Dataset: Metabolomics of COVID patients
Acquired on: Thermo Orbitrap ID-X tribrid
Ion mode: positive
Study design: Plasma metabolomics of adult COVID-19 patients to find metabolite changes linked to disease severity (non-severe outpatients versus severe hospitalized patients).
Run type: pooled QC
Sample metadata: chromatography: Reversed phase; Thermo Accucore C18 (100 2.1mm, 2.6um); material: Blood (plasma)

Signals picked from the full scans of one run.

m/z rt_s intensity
293.1112 446 1.8e5
102.0551 447 1.3e6
131.9614 447 4.6e5
258.1530 447 1.6e5
344.0140 447 5.0e5
149.0233 448 7.2e5
235.0859 448 7.0e5
293.0890 448 4.3e5
294.0957 448 3.0e5
293.1079 449 4.4e5
217.0820 450 1.3e6
106.9639 450 4.4e5
409.1790 450 2.1e5
143.1067 452 3.5e5
101.0085 454 9.8e5
206.0812 454 6.7e5
509.2204 454 4.5e5
74.0603 454 1.7e5
504.2650 454 3.0e5
173.5351 454 1.7e5
181.0835 455 2.5e5
218.0853 455 1.8e5
70.9807 455 5.7e5
141.0911 456 2.5e5
235.0860 457 6.6e5
293.0897 457 3.9e5
194.0812 457 2.5e5
203.1278 457 2.1e5
102.0551 457 1.3e6
197.0784 457 3.5e5
445.2424 457 3.2e5
221.0121 457 2.7e5
393.1519 457 1.8e5
171.1016 457 1.7e5
94.0653 457 1.7e5
189.1121 458 1.7e5
335.1490 458 1.7e5
102.9704 459 3.2e5
173.0921 459 2.4e5
109.1013 459 1.3e6
